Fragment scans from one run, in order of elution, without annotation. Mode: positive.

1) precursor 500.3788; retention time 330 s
strong (>30%): 177.112 483.349 500.379
medium (5-30%): 89.061 95.083 109.100 111.080 125.096 133.086 151.068 192.113 197.141 201.178 227.060 233.118 252.159 255.157 265.164 293.213 295.189 302.164 327.202 345.222 371.225 445.331 484.357 485.311 498.286

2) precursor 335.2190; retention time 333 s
strong (>30%): 335.219
medium (5-30%): 333.204
weak (<5%): 81.076 85.104 91.055 103.041 109.100 113.097 115.071 121.065 125.095 136.072 152.095 161.135 163.132 177.169 185.188 189.166 215.104 225.122 239.136 247.088 282.163 287.200 301.097 304.060 316.229 317.213

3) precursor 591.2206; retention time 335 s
strong (>30%): 137.059 203.106 205.048 247.060 589.401
medium (5-30%): 125.099 138.062 149.096 160.052 189.090 204.109 227.131 247.136 248.064 267.158 277.217 292.208 295.129 327.166 335.213 336.227 349.193 367.241 401.236 440.207 588.418 589.329 591.218

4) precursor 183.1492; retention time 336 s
strong (>30%): 156.139 183.148
medium (5-30%): 81.068 93.069 98.981 105.036 106.035 107.046 109.101 119.090 123.080 125.059 140.052 142.999 147.120 155.111 157.150 159.966 165.088 167.105
weak (<5%): 123.044 158.113

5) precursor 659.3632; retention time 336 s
strong (>30%): 181.121 227.127 415.232 623.339 624.350 657.369
medium (5-30%): 117.090 133.085 163.109 175.133 185.153 209.113 228.132 245.141 283.149 323.182 335.185 347.184 397.221 416.230 453.248 454.254 459.270 471.258 637.394 639.318 641.349 657.478

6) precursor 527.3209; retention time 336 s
strong (>30%): 97.103 99.046 102.066 125.095 143.107 144.109 151.113 171.101 201.161 217.106 221.151 227.128 293.209 311.226 354.237 355.207 369.227 373.250 385.224 386.223 399.241 473.361 489.350 509.315 509.353 524.325 525.293 527.326

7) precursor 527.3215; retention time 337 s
strong (>30%): 99.044 99.082 133.085 137.095 139.077 146.103 155.110 179.135 185.139 213.110 223.164 227.126 281.178 371.194 385.223 386.219 399.235 415.205 492.365 509.313 510.310 525.302 527.318
medium (5-30%): 118.087 319.114 331.263 474.375 510.369

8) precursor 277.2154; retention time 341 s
strong (>30%): 89.057 93.067 95.082 99.046 99.115 100.086 111.078 111.118 125.128 126.055 135.121 137.099 139.112 149.021 149.135 151.116 161.100 163.148 171.135 173.136 177.124 195.139 201.169 208.106 231.167 259.174 261.188 277.216

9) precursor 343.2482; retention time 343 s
strong (>30%): 99.082 109.100 123.122 133.101 155.105 169.138 171.099 172.104 173.113 180.006 262.166 267.078 267.195 324.184 325.202 343.247
medium (5-30%): 95.087 105.067 106.072 127.114 151.112 176.049 177.095 209.125 269.191 285.186 319.146 319.181

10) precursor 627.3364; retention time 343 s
strong (>30%): 143.111 171.098 173.099 207.105 227.128 283.158 310.313 383.203 385.213 399.236 401.226 435.236 439.236 440.246 453.250 589.333 607.346 624.401 625.316
medium (5-30%): 191.110 265.139 335.215 437.258 455.279 592.476 611.329 611.372 625.372

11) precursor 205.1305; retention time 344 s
strong (>30%): 205.131
medium (5-30%): 86.060 101.061 109.065 111.022 111.049 123.115 124.085 145.049 149.135 151.072 161.203 164.040 164.116 169.094 169.118 178.124 187.103 187.130 198.074
weak (<5%): 140.175 156.888 168.999

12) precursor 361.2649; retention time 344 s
strong (>30%): 95.051 107.086 109.101 119.089 122.065 149.056 149.135 151.118 155.108 156.037 157.103 160.097 167.107 171.112 177.105 201.152 206.066 206.143 217.144 218.154 243.140 249.228 285.106 285.199 319.284 343.246 344.203 359.163

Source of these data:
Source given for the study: environmental samples
Mass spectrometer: maXis
Study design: MS/MS data were collected from surfaces inside houses along a gradient of urbanization in the Amazon. Samples are from walls and floors in kitchens, bedrooms and living rooms of villages.
Sample: setting: houses along an urbanization gradient, Amazon; material: house surface swab
Dataset: Amazon urbanization - housing analysis
Tags: urbanization, housing, Amazon, environment
Accession: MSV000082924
